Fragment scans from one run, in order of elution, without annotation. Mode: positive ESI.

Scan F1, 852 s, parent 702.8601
125.001|4
158.963|12
184.073|100
185.073|5
226.950|31
294.937|4
339.283|3
362.925|13
363.937|4
430.911|18
431.911|3
498.901|5
563.538|5
564.546|4
566.888|6
634.864|3

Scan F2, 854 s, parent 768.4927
125.006|4
131.086|6
146.981|8
158.965|7
164.010|4
167.978|6
184.073|100
185.078|8
185.990|8
226.950|18
227.954|3
339.290|5
341.305|5
430.914|6
498.908|8
577.510|14
578.527|6
625.514|35
626.516|14
628.534|4
634.876|4
702.870|6
725.451|7
760.489|4
764.548|13
765.555|14
766.551|16
768.497|42

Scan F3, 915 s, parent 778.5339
104.105|8
109.100|7
124.999|5
146.981|21
184.073|100
573.475|8
595.488|7
599.500|5
778.529|55

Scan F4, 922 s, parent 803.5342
125.001|3
146.982|11
184.074|100
185.074|4
478.334|2
599.503|3
600.486|2
620.479|2
621.485|7
622.484|5
623.498|2
645.460|2
725.551|2
745.471|8
746.474|4
749.514|2
770.483|2
778.528|3
782.554|3

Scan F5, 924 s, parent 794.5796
125.002|6
146.982|14
184.074|100
185.076|13
265.252|5
542.490|7
543.479|4
595.479|4
605.555|8
606.548|10
607.555|5
645.474|4
666.477|4
725.564|10
756.562|5
778.534|8
779.548|4
782.565|5
783.585|8
784.598|5
790.622|8
791.579|6
792.573|7

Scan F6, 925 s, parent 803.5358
125.000|3
146.984|12
184.074|100
185.076|4
478.323|1
489.234|1
599.497|2
600.508|2
621.489|13
622.490|5
623.497|1
645.492|1
745.474|5
746.472|3
747.484|2
769.496|1
778.540|3

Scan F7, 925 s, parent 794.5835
125.001|7
146.983|13
184.075|100
185.079|11
339.289|4
542.488|8
543.500|6
596.487|3
605.555|4
621.486|3
666.475|5
725.556|11
726.560|6
778.525|9
779.531|5
782.576|5
783.581|3
784.591|3
786.595|4
790.560|3
790.610|8
791.579|8
792.589|9
794.584|22

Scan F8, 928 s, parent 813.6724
125.001|3
146.982|4
184.074|100
185.076|8
186.081|2
207.996|2
605.541|2
756.555|2
808.573|2
809.581|6
810.598|15
811.604|7
811.671|9
813.680|6

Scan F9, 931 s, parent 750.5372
117.069|6
120.964|8
122.105|8
124.999|7
146.981|8
149.134|6
184.072|100
185.077|18
280.272|8
305.285|7
361.272|38
362.274|12
364.256|6
387.284|21
390.273|12
543.481|10
569.442|6
609.530|11
610.522|7
703.572|6
725.541|7
726.562|12
740.515|6
746.497|19
747.504|16
748.504|12
748.576|19
750.536|56

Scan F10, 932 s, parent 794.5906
125.000|7
146.983|10
166.060|2
184.073|100
185.077|15
186.080|2
542.487|3
543.486|4
599.505|3
603.549|3
605.541|3
621.484|4
622.488|2
651.530|3
666.461|3
667.490|2
725.552|6
726.558|3
756.534|2
782.566|19
783.567|10
784.572|5
786.609|9
787.605|3
790.595|4
791.574|5
792.579|10
794.598|13

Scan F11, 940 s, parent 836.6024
146.982|6
184.073|100
185.076|7
653.553|6
655.582|6
725.547|7
768.488|10
782.546|12
794.524|7
804.545|5
832.574|10
833.576|20
834.593|19
836.612|14

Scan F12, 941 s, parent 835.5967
146.983|6
184.073|100
186.079|12
207.987|7
621.474|5
650.582|6
768.491|6
769.466|7
804.561|5
831.556|6
832.580|11
833.584|16
835.599|7

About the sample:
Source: Homo sapiens
Mass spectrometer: maXis
Clinical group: cystic fibrosis
Material: lung tissue
Extract: ethyl acetate:methanol:water 2:2:1
Title: Cystic Fibrosis Human lung tissue
